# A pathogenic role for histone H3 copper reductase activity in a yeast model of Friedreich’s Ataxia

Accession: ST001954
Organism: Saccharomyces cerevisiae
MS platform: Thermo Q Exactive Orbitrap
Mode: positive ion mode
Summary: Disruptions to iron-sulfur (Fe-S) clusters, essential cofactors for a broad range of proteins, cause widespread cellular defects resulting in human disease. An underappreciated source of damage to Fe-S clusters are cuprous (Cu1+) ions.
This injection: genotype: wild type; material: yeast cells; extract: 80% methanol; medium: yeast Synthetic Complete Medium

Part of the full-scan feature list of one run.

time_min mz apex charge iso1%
12.35 175.1109 1.0e7 - -
12.35 175.1466 4.9e6 1 12
12.35 175.0878 3.8e6 1 9
12.35 130.0974 2.5e6 1 6
12.35 70.0651 2.3e6 1 4
12.35 175.1398 2.2e6 - -
12.39 175.1153 3.9e7 - -
12.39 175.1130 3.5e7 - -
12.39 175.1259 8.1e6 - -
12.39 175.0925 8.1e6 1 8
12.39 175.1086 6.0e6 - -
12.44 175.1039 2.0e6 - -
12.54 386.2062 6.1e6 1 14
12.74 212.0948 2.9e7 1 8
13.23 156.0767 4.1e6 1 7
13.50 308.0906 2.1e6 - -
16.00 160.9012 6.3e6 - -
16.00 216.8676 1.8e6 - -
16.04 94.9300 3.3e7 - -
16.04 298.8130 1.6e6 - -
16.09 79.9902 1.8e6 1 3
16.09 876.5681 1.8e6 1 26
16.14 176.8751 1.1e8 1 1
16.14 276.8312 2.0e7 1 2
16.14 376.7872 1.5e7 1 3
16.14 314.7869 1.2e7 1 2
16.14 232.8415 1.2e7 1 1
16.14 338.8315 1.1e7 1 4
16.14 638.6999 8.7e6 1 9
16.14 438.7876 8.2e6 1 5
16.14 476.7435 8.1e6 1 5
16.14 138.9193 7.2e6 1 1
16.14 538.7439 6.3e6 1 6
16.14 96.9280 5.4e6 - -
16.14 676.6556 4.2e6 1 27
16.14 414.7432 4.0e6 1 4
16.14 738.6559 3.7e6 1 14
16.14 576.6996 3.5e6 1 20
16.14 238.8754 2.7e6 1 3
16.14 776.6119 2.4e6 1 27
16.14 838.6123 2.4e6 1 16
16.14 370.7533 2.2e6 - -
16.14 180.8712 1.9e6 - -
16.35 94.9300 2.5e7 - -
16.45 250.0507 3.3e6 - -
17.20 175.1189 1.5e6 - -
22.89 234.0770 1.9e6 1 7
22.89 276.1956 1.9e6 1 18
